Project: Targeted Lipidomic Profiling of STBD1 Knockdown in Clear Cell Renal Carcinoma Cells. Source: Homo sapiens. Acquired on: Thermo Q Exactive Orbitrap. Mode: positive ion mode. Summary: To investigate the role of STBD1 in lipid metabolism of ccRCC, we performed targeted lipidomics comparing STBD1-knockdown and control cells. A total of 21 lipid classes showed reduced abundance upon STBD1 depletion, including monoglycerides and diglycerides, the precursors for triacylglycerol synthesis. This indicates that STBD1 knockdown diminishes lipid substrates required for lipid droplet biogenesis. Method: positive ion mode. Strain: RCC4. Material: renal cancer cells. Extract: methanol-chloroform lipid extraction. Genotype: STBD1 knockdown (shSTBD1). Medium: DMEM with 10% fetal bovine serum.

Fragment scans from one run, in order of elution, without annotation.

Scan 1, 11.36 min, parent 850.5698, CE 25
Peak m/z, Height (%)
86.0971, 8
146.9821, 6
167.9796, 5
184.0735, 100

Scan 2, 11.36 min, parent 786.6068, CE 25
Peak m/z, Height (%)
86.0973, 6
162.9556, 5
184.0735, 100
727.5057, 5

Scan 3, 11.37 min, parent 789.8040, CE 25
Peak m/z, Height (%)
184.0735, 100
185.0772, 15
789.7994, 16

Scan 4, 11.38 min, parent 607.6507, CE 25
Peak m/z, Height (%)
86.0607, 18
439.2032, 4
495.2669, 12
522.5981, 26
551.3300, 4
607.6505, 100

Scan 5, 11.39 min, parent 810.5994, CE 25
Peak m/z, Height (%)
86.0972, 40
146.9820, 100
162.9565, 4
184.0735, 36
284.2949, 6
605.5515, 31
627.5324, 72
630.6200, 36
648.6253, 6
751.5223, 57
810.5973, 62

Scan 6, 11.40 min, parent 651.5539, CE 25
Peak m/z, Height (%)
97.4815, 2
162.8918, 1
651.5542, 100

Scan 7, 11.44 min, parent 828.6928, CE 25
Peak m/z, Height (%)
86.0971, 5
184.0735, 100
282.2793, 5
300.2903, 5
648.6308, 17
666.6349, 5

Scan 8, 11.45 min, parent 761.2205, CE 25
Peak m/z, Height (%)
86.0972, 4
91.0581, 12
149.0449, 6
167.0555, 17
168.0555, 6
184.0735, 100
185.0772, 12
225.0430, 8
226.0421, 4
239.0949, 12
240.0957, 8
241.0932, 5
299.0620, 30
300.0628, 24
301.0595, 22
302.0602, 9
355.0707, 4
356.0715, 7
357.0675, 6
359.0283, 11
360.0292, 13
361.0267, 14
362.0262, 7
416.0359, 6
417.0351, 6
418.0351, 6
430.0900, 4
431.0870, 5
432.0869, 5
620.5696, 22

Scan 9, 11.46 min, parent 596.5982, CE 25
Peak m/z, Height (%)
283.2633, 6
311.2945, 26
312.3262, 32
340.3574, 8
596.5951, 100

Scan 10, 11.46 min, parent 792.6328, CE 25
Peak m/z, Height (%)
86.0971, 1
88.0646, 1
88.0707, 6
146.9831, 1
184.0732, 5
185.0780, 1
252.2683, 1
264.2690, 7
478.9638, 1
607.5636, 1
612.3275, 1
733.5216, 1
792.6331, 100

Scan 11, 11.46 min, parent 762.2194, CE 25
Peak m/z, Height (%)
91.0579, 7
167.0557, 12
184.0735, 100
185.0772, 5
225.0422, 4
239.0950, 7
241.0918, 7
299.0622, 15
300.0626, 13
301.0597, 26
302.0598, 6
303.0572, 4
357.0689, 4
360.0286, 5
361.0270, 13
362.0269, 5
363.0258, 4
417.0365, 7
431.0901, 5
621.5696, 4

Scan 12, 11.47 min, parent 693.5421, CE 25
Peak m/z, Height (%)
77.0604, 3
111.9823, 1
126.9036, 1
184.0739, 3
313.2733, 2
381.2764, 3
409.3393, 1
437.3046, 1
693.5467, 100

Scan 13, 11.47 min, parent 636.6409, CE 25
Peak m/z, Height (%)
115.0510, 3
144.1552, 1
374.2781, 1
522.5962, 5
591.6150, 1
622.0295, 1
636.6404, 100

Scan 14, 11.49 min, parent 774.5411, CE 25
Peak m/z, Height (%)
184.0735, 100

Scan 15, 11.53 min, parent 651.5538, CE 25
Peak m/z, Height (%)
81.0357, 1
103.0696, 2
109.0721, 1
504.8403, 1
651.5476, 100

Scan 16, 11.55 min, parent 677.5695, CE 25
Peak m/z, Height (%)
82.0654, 1
103.8969, 1
139.9710, 1
140.1064, 1
274.2620, 1
598.7231, 1
677.5693, 100

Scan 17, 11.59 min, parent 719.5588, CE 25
Peak m/z, Height (%)
79.9511, 5
97.9273, 2
125.1077, 8
126.1112, 4
140.8454, 2
184.0732, 19
185.0765, 2
217.0337, 2
339.2886, 2
351.9382, 1
363.0147, 2
381.2762, 5
437.3008, 2
548.6135, 2
594.6363, 3
595.6422, 10
719.5581, 100

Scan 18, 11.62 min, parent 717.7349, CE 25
Peak m/z, Height (%)
125.1076, 97
522.5978, 6
593.6348, 100
674.6919, 6
717.7358, 11

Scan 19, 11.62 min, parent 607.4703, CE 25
Peak m/z, Height (%)
86.0607, 12
98.1041, 5
224.0256, 6
313.2052, 6
383.1392, 6
439.2033, 32
495.2667, 100
502.5045, 6
544.8171, 5
551.3274, 32
603.0823, 6

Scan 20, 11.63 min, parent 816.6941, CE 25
Peak m/z, Height (%)
86.0971, 4
184.0735, 100
185.0771, 4

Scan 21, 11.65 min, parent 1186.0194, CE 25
Peak m/z, Height (%)
591.4962, 29
617.5120, 100

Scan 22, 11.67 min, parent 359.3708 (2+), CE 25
Peak m/z, Height (%)
337.8499, 100
338.3515, 31
344.8573, 4

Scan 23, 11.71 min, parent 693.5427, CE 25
Peak m/z, Height (%)
77.0556, 1
77.0627, 3
184.0732, 1
341.3055, 1
353.2475, 1
387.2911, 1
409.2697, 2
693.5530, 100

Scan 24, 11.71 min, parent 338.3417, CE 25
Peak m/z, Height (%)
81.0706, 11
83.0862, 21
84.0815, 100
85.0848, 8
85.1018, 18
88.1128, 12
95.0861, 11
97.1017, 19
100.0762, 5
109.1017, 9
111.0809, 6
111.1172, 11
114.0915, 7
121.1015, 5
123.1171, 6
135.1176, 7
149.1325, 5
153.1018, 4
155.1180, 22
163.1484, 7
303.3047, 15
321.3162, 16

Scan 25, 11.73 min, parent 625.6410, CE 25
Peak m/z, Height (%)
104.0512, 6
164.9167, 1
522.5978, 10
625.6408, 100

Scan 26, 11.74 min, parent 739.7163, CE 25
Peak m/z, Height (%)
95.9643, 2
105.0571, 2
135.9753, 2
147.0894, 17
151.8712, 2
159.8092, 2
167.1163, 3
184.0741, 3
275.3215, 2
494.2534, 2
588.0172, 2
615.6177, 42
739.7170, 100

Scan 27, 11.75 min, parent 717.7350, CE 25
Peak m/z, Height (%)
125.1076, 99
522.5984, 6
593.6349, 100
717.7343, 9

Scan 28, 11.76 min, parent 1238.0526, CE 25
Peak m/z, Height (%)
94.6924, 6
95.6587, 6
97.4795, 8
97.4847, 7
132.7537, 5
205.2198, 6
315.4118, 7
617.5138, 57
643.5276, 100

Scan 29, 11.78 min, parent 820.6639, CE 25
Peak m/z, Height (%)
86.0974, 1
184.0735, 13
185.0770, 1
186.0780, 1
205.1703, 1
664.2894, 1
761.5489, 1
820.6641, 100

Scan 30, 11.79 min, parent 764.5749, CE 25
Peak m/z, Height (%)
102.1283, 100
184.0736, 12

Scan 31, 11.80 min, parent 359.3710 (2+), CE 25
Peak m/z, Height (%)
337.8499, 100
338.3513, 27
344.8571, 4

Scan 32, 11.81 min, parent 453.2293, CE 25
Peak m/z, Height (%)
82.5666, 4
97.4834, 19
102.1283, 100
230.5099, 4

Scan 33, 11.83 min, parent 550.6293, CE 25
Peak m/z, Height (%)
97.4830, 2
137.6603, 1
550.6293, 100

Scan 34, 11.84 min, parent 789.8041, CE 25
Peak m/z, Height (%)
184.0736, 100
185.0771, 14
789.8040, 30

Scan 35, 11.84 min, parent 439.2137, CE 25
Peak m/z, Height (%)
84.0811, 9
88.1126, 37
102.1283, 100
233.0528, 8

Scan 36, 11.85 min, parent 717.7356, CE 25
Peak m/z, Height (%)
125.1077, 97
522.5971, 5
593.6350, 100
717.7347, 10

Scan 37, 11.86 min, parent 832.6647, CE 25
Peak m/z, Height (%)
184.0735, 2
208.1613, 1
832.6644, 100

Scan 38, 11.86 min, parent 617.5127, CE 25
Peak m/z, Height (%)
85.1019, 5
197.8380, 4
280.2244, 4
474.1457, 4
555.3287, 5
617.5059, 100

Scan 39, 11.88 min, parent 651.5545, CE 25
Peak m/z, Height (%)
95.0860, 1
265.2716, 1
266.2842, 2
267.2879, 2
284.2960, 3
285.2995, 3
590.8675, 1
615.6296, 1
633.6381, 18
651.5539, 100

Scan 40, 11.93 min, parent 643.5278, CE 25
Peak m/z, Height (%)
95.1140, 2
139.1235, 2
271.3260, 2
353.1490, 2
359.2577, 3
534.5068, 2
643.5231, 100
